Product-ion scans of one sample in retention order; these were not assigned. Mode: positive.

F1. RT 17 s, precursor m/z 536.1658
peaks = {281.0508: 10000, 299.0615: 9214, 415.0357: 5933, 149.0448: 5688, 344.9776: 2025, 221.0852: 1588, 341.0211: 1526, 359.0271: 1510, 223.0638: 1285, 147.0662: 1083, 155.8323: 735, 152.8870: 677, 153.1875: 668, 120.8931: 583, 108.0264: 521, 133.1637: 496}

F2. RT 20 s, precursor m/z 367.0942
peaks = {308.9659: 10000, 339.9990: 3262, 349.1074: 2715, 221.7414: 1294, 323.0820: 1183, 322.0550: 1007, 349.9468: 941, 231.1060: 831, 297.1877: 728, 219.2203: 707, 151.1034: 704, 331.4101: 678, 305.2547: 662, 311.2283: 653, 217.0607: 646, 166.0023: 599, 108.8709: 583, 122.1369: 556, 245.0175: 451, 303.0293: 435, 303.9785: 432, 324.8166: 430, 255.3225: 429, 161.9034: 418, 112.0311: 412, 157.9559: 403, 340.8712: 393, 321.2897: 381, 196.9517: 378, 172.8506: 364, 282.7982: 363}

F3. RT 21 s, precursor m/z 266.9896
peaks = {249.1631: 10000, 207.1118: 2483, 81.0175: 2340, 250.0717: 1868, 196.9814: 1711, 151.0318: 1514, 191.0094: 1462, 209.0610: 1276, 108.9220: 1266, 211.1629: 1158, 222.9314: 1084, 107.9985: 984, 184.9464: 978, 205.2593: 950, 213.1211: 880, 117.1105: 817, 193.1967: 789, 146.9112: 743, 70.0466: 654, 183.2122: 639, 202.9775: 576, 155.1165: 550, 89.9908: 537, 158.0493: 529, 71.8992: 492, 97.0351: 484, 171.9274: 471, 207.9259: 447, 127.0636: 437, 91.9692: 415, 265.1537: 362, 195.0076: 354, 87.0065: 334}

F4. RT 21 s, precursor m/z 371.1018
peaks = {355.1567: 10000, 259.1418: 8545, 128.8372: 3711, 147.0881: 3650, 241.1947: 2124, 353.3518: 1553, 183.2077: 1451, 311.2491: 1338, 110.9726: 1246, 326.2764: 1196, 155.0843: 1093, 286.9668: 1028, 260.2209: 1026, 251.1467: 884, 345.0182: 872, 285.9460: 726, 323.0047: 713, 275.2976: 657, 328.0106: 635, 180.9912: 631, 101.0668: 623, 327.1627: 608, 301.2914: 528, 307.9576: 527, 352.4282: 518, 267.3066: 514, 355.7660: 508, 313.0154: 505, 217.2090: 471, 305.0444: 457, 297.1315: 456, 117.9438: 431, 328.8734: 423, 360.3654: 362, 282.0704: 361, 149.1358: 360}

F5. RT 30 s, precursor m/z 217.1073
peaks = {173.0433: 10000, 154.9892: 6763, 199.1336: 6660, 157.0043: 1903, 189.0449: 1531, 111.0164: 1047, 135.0747: 880, 139.9158: 707, 158.0162: 700, 129.0403: 655, 174.0872: 614, 205.9873: 541, 130.0015: 525, 175.1085: 504, 147.1783: 489}

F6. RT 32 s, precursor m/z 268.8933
peaks = {251.1293: 10000, 123.1075: 1836, 227.0986: 1092, 163.0674: 958, 85.0537: 936, 96.9829: 861, 233.1870: 807, 139.1452: 800, 223.0600: 775, 252.2694: 726, 159.1271: 715, 167.1270: 700, 109.0449: 696, 195.0487: 686, 205.1402: 626, 250.1848: 617, 149.1808: 458, 179.1007: 381, 241.1495: 371, 83.0230: 363, 152.9965: 337}

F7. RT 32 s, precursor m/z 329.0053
peaks = {253.0304: 10000, 250.9793: 3796, 174.8869: 1644, 255.1418: 1420, 209.1688: 1065, 268.9598: 681, 283.0843: 667, 177.0190: 648, 284.2375: 615, 181.0578: 606, 227.2085: 604, 251.9374: 599, 98.8979: 552, 222.0625: 517, 311.1310: 478, 282.3041: 434, 287.0617: 371, 220.9309: 341, 288.0194: 332, 312.2373: 323}

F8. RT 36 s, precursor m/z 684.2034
peaks = {429.0727: 10000, 340.9685: 1426, 599.0568: 1167, 355.1589: 1055, 462.8289: 878, 666.2707: 779, 624.8035: 734, 358.9402: 650, 640.0391: 603, 640.7115: 497, 665.3235: 485, 324.8530: 484, 638.6166: 411, 657.8759: 382, 557.4602: 339, 208.9460: 333, 293.3510: 313}

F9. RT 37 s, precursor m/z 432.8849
peaks = {320.9283: 10000, 322.8450: 7788, 415.2545: 6172, 319.0136: 2206, 416.2054: 2076, 375.3624: 1973, 210.9255: 1392, 254.1126: 1318, 391.0858: 1270, 347.9120: 1224, 359.1940: 1191, 187.1394: 1119, 155.0046: 998, 344.0661: 959, 334.3928: 886, 98.9488: 823, 373.9385: 753, 407.9602: 735, 372.2836: 733, 387.3581: 722, 330.2695: 706, 142.9695: 670, 323.9520: 578, 423.7958: 576, 241.1500: 558, 369.8682: 553, 208.8712: 550, 350.9717: 548, 362.0565: 544, 320.0481: 511, 396.7969: 497, 311.1351: 492, 85.1124: 476, 304.9652: 453, 247.1209: 434, 311.9666: 427}

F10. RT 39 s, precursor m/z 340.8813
peaks = {323.0278: 10000, 149.0759: 3169, 115.8449: 2927, 241.0064: 2400, 332.7398: 2051, 281.0432: 1880, 325.1759: 1802, 97.9577: 1449, 242.9473: 1079, 264.9549: 1078, 209.0843: 991, 249.1844: 837, 102.1225: 721, 258.8871: 681, 261.2149: 673, 296.9347: 612, 318.9577: 521, 317.8158: 469, 224.8698: 455, 283.1359: 419, 267.2291: 412, 330.8124: 367}

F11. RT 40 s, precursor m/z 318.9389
peaks = {301.0661: 10000, 258.8955: 2781, 236.8188: 1135, 243.8300: 1125, 233.9956: 1074, 109.0719: 969, 128.9532: 945, 247.8382: 833, 279.1162: 651, 199.2320: 588, 87.9257: 569, 302.0661: 568, 275.9857: 568, 229.1848: 514, 225.1405: 462, 296.8682: 436, 151.0478: 432, 144.9413: 408}

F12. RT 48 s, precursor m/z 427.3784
peaks = {269.2038: 10000, 315.3034: 3245, 287.3059: 2344, 128.9965: 1975, 185.1068: 1415, 410.0281: 1154, 408.9529: 947, 297.1761: 768, 365.0421: 688, 328.9827: 575, 384.9913: 567, 203.1677: 503, 345.0258: 447, 382.9944: 327, 368.9624: 315}

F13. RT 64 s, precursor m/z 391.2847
peaks = {148.8791: 10000, 279.1296: 9526, 113.0302: 2942, 166.8741: 1656, 71.0363: 1598, 260.9622: 1493, 346.9886: 537, 373.0052: 453, 270.2500: 441, 278.1472: 407}

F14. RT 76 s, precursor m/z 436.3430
peaks = {391.2969: 10000, 418.9952: 1849, 392.9908: 1290, 322.9530: 1228, 325.0745: 994, 418.0811: 775, 323.8884: 766, 350.9635: 608, 376.8571: 605, 261.2278: 545, 392.0397: 542, 411.0168: 512, 414.1671: 433, 372.7332: 413, 400.9858: 373, 428.4078: 362, 270.8110: 361, 321.0235: 349, 389.3449: 329, 181.1181: 321, 242.8979: 304}

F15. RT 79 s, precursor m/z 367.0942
peaks = {308.9785: 10000, 340.1276: 3828, 349.3973: 1293, 207.0898: 655, 276.9618: 646, 307.1716: 643, 323.0168: 587, 322.2706: 356, 282.2424: 343, 251.2049: 315, 348.4111: 301}

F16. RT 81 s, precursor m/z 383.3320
peaks = {365.1437: 10000, 325.0320: 4001, 327.0541: 3982, 337.2830: 3767, 323.0040: 3735, 366.1129: 2891, 338.9720: 1918, 229.2606: 1898, 339.8475: 1614, 253.2674: 1467, 343.0932: 1372, 324.0114: 1311, 133.0009: 1296, 298.9677: 1243, 308.0211: 1187, 279.1345: 1124, 312.8624: 1094, 128.9241: 1051, 300.9948: 1047, 282.8055: 905, 149.1248: 839, 196.9443: 832, 329.1956: 809, 349.2229: 641, 343.8285: 607, 156.9860: 556, 161.0776: 553, 81.1052: 547, 135.1331: 508, 326.1739: 434, 232.0857: 407}

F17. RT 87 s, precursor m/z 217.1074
peaks = {199.1317: 10000, 173.0854: 4937, 155.1290: 4719, 158.0109: 1838, 173.8726: 1615, 111.0036: 1357, 159.1375: 1165, 128.9306: 1022, 147.0269: 998, 99.0253: 486, 66.9983: 327, 184.9961: 323}

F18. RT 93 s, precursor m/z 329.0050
peaks = {253.0654: 10000, 251.0781: 4878, 209.1416: 1853, 175.0862: 1293, 311.2709: 843, 177.0596: 660, 285.1061: 455, 98.9457: 384, 255.1747: 364, 288.0920: 326, 287.2838: 310}

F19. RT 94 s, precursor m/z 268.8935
peaks = {251.2328: 10000, 233.2532: 3684, 252.1250: 1388, 227.1911: 978, 123.1084: 938, 121.1139: 864, 177.0795: 716, 83.0932: 700, 128.9214: 641, 209.9725: 518, 223.1754: 479, 242.8706: 461, 191.2083: 460, 180.1320: 428, 187.0735: 367, 194.1494: 358}

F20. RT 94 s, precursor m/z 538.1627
peaks = {521.1420: 10000, 505.1253: 5547, 519.9630: 2079, 281.0408: 1511, 283.1056: 1311, 527.4121: 707, 477.9409: 595, 522.3094: 576, 529.6996: 529, 512.8715: 429, 299.1133: 415, 282.0858: 403, 368.8291: 357, 503.0204: 330, 361.0028: 308}

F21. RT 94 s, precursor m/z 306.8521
peaks = {289.1439: 10000, 271.3380: 4521, 224.8496: 2561, 191.0473: 2216, 249.0676: 2020, 187.0185: 1691, 244.0257: 1604, 203.1573: 1482, 265.2708: 1421, 168.9655: 1393, 279.2870: 1251, 230.0474: 1229, 247.2963: 1177, 263.0031: 921, 211.2059: 909, 264.1327: 772, 261.1671: 766, 166.9326: 740, 151.2000: 560, 134.9269: 526, 181.1423: 479, 129.0916: 458, 271.9527: 315}

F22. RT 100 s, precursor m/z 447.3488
peaks = {431.1952: 10000, 289.2270: 5698, 429.0005: 4138, 402.9045: 3601, 141.1058: 3440, 85.0456: 2076, 403.9651: 1328, 99.1382: 984, 149.0301: 883, 307.2600: 866, 364.9346: 865, 387.7850: 753, 401.7624: 729, 430.2057: 651, 361.8696: 626, 362.9031: 614, 417.2755: 504, 269.1045: 488, 300.0364: 416, 420.6998: 398, 384.3192: 350, 152.0230: 337, 342.0482: 334, 343.1000: 302}

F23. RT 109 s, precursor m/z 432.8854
peaks = {320.9259: 10000, 322.8932: 7119, 415.1654: 4617, 350.7866: 3191, 319.1206: 2170, 416.4526: 1643, 210.8884: 1517, 374.9767: 1089, 388.3000: 912, 372.2284: 816, 148.8651: 804, 316.8409: 802, 286.8000: 797, 212.8367: 776, 323.9396: 756, 209.1159: 723, 327.4026: 715, 289.1767: 692, 377.8647: 574, 130.0459: 560, 273.3183: 486, 406.7893: 481, 197.1946: 461, 344.1851: 425, 143.1224: 391, 373.1281: 389, 345.1653: 345, 347.0626: 319}

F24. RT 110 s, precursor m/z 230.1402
peaks = {212.2470: 10000, 213.2119: 4666, 171.1911: 1747, 141.1092: 1366, 145.1030: 972, 156.1228: 850, 137.0390: 669, 184.1670: 623, 71.0242: 483}

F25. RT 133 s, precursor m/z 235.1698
peaks = {217.2052: 10000, 175.0960: 3738, 179.2040: 3232, 129.0383: 2228, 151.0834: 1984, 141.0273: 1780, 145.0969: 1765, 199.2436: 1295, 193.9724: 1198, 130.1733: 1187, 195.1054: 1109, 176.0901: 916, 161.1200: 881, 163.0513: 820, 189.1843: 504}

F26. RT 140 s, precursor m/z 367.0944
peaks = {309.0322: 10000, 340.1378: 4070, 322.0949: 974, 349.3152: 932, 285.0359: 671, 323.0531: 613, 307.0545: 516, 313.2959: 493, 248.2177: 433, 264.8820: 431, 254.8354: 377, 358.3471: 359, 310.1207: 317, 140.1819: 305}

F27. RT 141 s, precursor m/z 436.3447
peaks = {391.3705: 10000, 418.9612: 1621, 373.3523: 917, 376.8115: 729, 394.9436: 629, 325.0942: 554, 305.9498: 542, 323.0042: 541, 307.1875: 504, 414.1876: 498, 98.9078: 479, 357.2032: 437, 392.0658: 429, 405.9211: 409, 392.9286: 387, 210.8924: 367, 189.1858: 345, 344.2657: 321}

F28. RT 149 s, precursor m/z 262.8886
peaks = {245.1849: 10000, 164.9728: 6284, 202.9724: 5293, 132.1094: 3372, 152.1718: 2397, 128.8612: 2069, 217.2760: 2042, 246.0106: 2013, 244.1078: 1995, 221.0009: 1866, 133.0244: 1707, 189.1909: 1207, 151.1631: 1078, 143.0585: 1074, 221.9569: 1039, 149.0284: 977, 147.1107: 899, 181.1432: 867, 190.0977: 845, 183.2229: 705, 218.9501: 691, 141.0614: 505, 113.0903: 473}

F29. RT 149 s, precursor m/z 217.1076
peaks = {155.0647: 10000, 199.1811: 8877, 173.1700: 8428, 111.1420: 1272, 158.0260: 1055, 133.1358: 813, 117.1325: 735, 174.2020: 681, 176.0314: 612, 143.1124: 553}

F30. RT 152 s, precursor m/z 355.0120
peaks = {309.1805: 10000, 294.9969: 9752, 337.1755: 8604, 293.1160: 7854, 311.1488: 4714, 297.1259: 4434, 279.1071: 2485, 325.1127: 2309, 310.0214: 2282, 291.1193: 1842, 251.0968: 1788, 274.9523: 1524, 342.3376: 1460, 323.1772: 1434, 294.1388: 1403, 249.0993: 1171, 313.2830: 1133, 267.1205: 1040, 280.3040: 908, 326.3894: 889, 338.2430: 867, 248.2431: 823, 266.3304: 787, 247.2700: 735, 103.0229: 722, 259.3207: 670, 210.0534: 661, 299.2033: 657, 223.0095: 414, 320.3771: 367, 327.1600: 367, 208.0341: 364, 175.1137: 313, 170.9885: 307}

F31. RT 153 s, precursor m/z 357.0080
peaks = {339.1041: 10000, 311.1826: 9570, 295.2091: 4011, 347.8514: 3933, 298.2009: 2720, 297.0714: 2407, 299.1830: 2184, 269.1757: 1641, 348.8260: 1610, 270.1700: 1415, 287.2814: 1378, 247.0385: 1198, 209.0648: 1195, 340.3633: 1150, 176.9388: 1074, 309.1437: 994, 267.1975: 985, 293.3398: 920, 180.1182: 844, 205.2442: 785, 240.9906: 750, 330.9253: 722, 265.2454: 715, 243.0158: 613, 291.2710: 536, 307.3126: 443, 114.1522: 434, 276.9783: 399, 214.1237: 388}

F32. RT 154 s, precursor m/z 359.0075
peaks = {341.2093: 10000, 314.1041: 2198, 298.2089: 2120, 298.9095: 2041, 315.0517: 2000, 323.2407: 1927, 171.9975: 1726, 331.2518: 1674, 279.2360: 1447, 297.2296: 1418, 240.1670: 1411, 342.0454: 1360, 261.1545: 1342, 164.8880: 1334, 247.1013: 1329, 195.2256: 1245, 312.9902: 1003, 210.1848: 948, 318.9959: 946, 287.0385: 936, 262.9630: 789, 249.0009: 739, 286.1555: 710, 300.0204: 668, 306.1716: 613, 132.0652: 575, 234.9798: 544, 239.1357: 412, 142.0101: 305}

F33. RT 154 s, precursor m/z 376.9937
peaks = {359.0891: 10000, 331.1144: 6733, 279.0652: 3096, 257.1478: 2666, 360.3073: 2247, 332.3035: 1917, 297.1407: 1509, 148.9724: 1237, 317.2379: 1209, 314.3214: 1191, 349.2602: 955, 295.1096: 884, 143.0325: 829, 316.3528: 804, 334.1009: 695, 165.0343: 692, 275.0988: 687, 258.2143: 663, 187.0955: 634, 329.1443: 615, 345.1909: 611, 198.9620: 580, 274.1999: 565, 83.0078: 444, 357.3584: 444, 271.2334: 438, 152.0089: 428, 255.1810: 424, 169.0715: 401, 194.1910: 350, 340.4022: 305}

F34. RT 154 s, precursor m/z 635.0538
peaks = {617.2200: 10000, 618.0847: 3052, 554.9757: 1296, 606.4901: 1119, 587.3594: 1049, 545.1722: 1034, 599.4141: 874, 586.2552: 868, 591.3524: 823, 592.3835: 786, 355.3033: 765, 409.1905: 706, 419.0336: 641, 618.6994: 589, 537.3867: 559, 605.6496: 546, 495.4480: 536, 430.7504: 500, 577.3176: 484, 579.3543: 468, 352.2715: 437, 572.8541: 405, 515.4371: 391, 562.7282: 319, 553.3786: 310}

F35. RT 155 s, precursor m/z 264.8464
peaks = {247.2292: 10000, 206.1996: 8223, 246.1049: 5449, 149.0186: 1534, 221.0687: 1512, 205.0879: 1113, 201.0587: 1098, 166.0010: 1078, 164.1768: 1071, 219.2260: 1047, 248.1952: 1018, 229.2444: 842, 209.0267: 760, 218.2384: 700, 155.0541: 692, 235.1225: 633, 233.1041: 587, 134.9582: 553, 179.0733: 548, 185.9081: 542, 237.0229: 483, 220.1014: 475, 223.9494: 433, 109.0641: 410, 183.9185: 375, 177.1737: 341, 165.1854: 336}

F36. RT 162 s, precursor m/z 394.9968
peaks = {377.1861: 10000, 349.3117: 2681, 350.3195: 2297, 378.2204: 1843, 376.2262: 1815, 331.1949: 1697, 359.2828: 1521, 351.1808: 1416, 348.6902: 1196, 363.2574: 1013, 315.2038: 774, 293.1054: 754, 201.1246: 714, 209.9916: 714, 332.3136: 632, 295.1992: 616, 339.1742: 613, 182.0374: 602, 322.9961: 601, 337.3026: 597, 338.1129: 568, 333.1831: 527, 275.0402: 511, 265.1050: 494, 357.1480: 482, 341.1608: 481, 243.1635: 444, 313.1703: 435, 277.1099: 430, 335.1849: 427, 307.2836: 407, 181.0358: 406, 279.1446: 380, 161.0527: 371, 292.2510: 368, 257.1320: 367}

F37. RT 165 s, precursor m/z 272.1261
peaks = {90.0237: 10000, 254.1359: 6641, 226.2001: 2959, 255.1250: 2559, 227.1575: 1672, 156.0986: 1494, 154.0729: 1311, 174.0516: 1027, 98.0773: 656, 207.9996: 596, 169.0467: 524, 211.9966: 461, 236.1362: 411, 198.0770: 375, 116.0708: 356, 240.1595: 329}

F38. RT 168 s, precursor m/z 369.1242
peaks = {162.0384: 10000, 219.0590: 4297, 160.0427: 3933, 337.1032: 2590, 161.0464: 2354, 222.0375: 1769, 217.0641: 1302, 218.0676: 1256, 116.0704: 787, 176.0706: 763, 208.0966: 757, 236.0527: 684, 202.0327: 648, 116.0329: 603, 221.0463: 579, 234.0580: 554, 203.0813: 511, 220.0430: 494, 336.1092: 478, 319.0914: 459, 91.0541: 335}

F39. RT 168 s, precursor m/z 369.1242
peaks = {161.9451: 10000, 159.9603: 2639, 337.0897: 2380, 160.9510: 2075, 208.0153: 1694, 210.0154: 601, 234.0232: 546, 209.0140: 371, 351.1728: 364, 115.9721: 301}

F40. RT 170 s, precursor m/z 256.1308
peaks = {174.1489: 10000, 256.1312: 2280, 156.1384: 1263}

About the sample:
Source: Homo sapiens
Acquired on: LTQ Orbitrap Velos
Preparation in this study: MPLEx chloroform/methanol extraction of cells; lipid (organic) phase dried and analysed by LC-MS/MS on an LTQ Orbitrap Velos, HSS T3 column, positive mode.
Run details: method: lipidomics LC-MS/MS, positive mode, HSS T3, LTQ Orbitrap Velos; time: 48 h; material: primary lung fibroblasts; treatment: icMERS-CoV infection
Project: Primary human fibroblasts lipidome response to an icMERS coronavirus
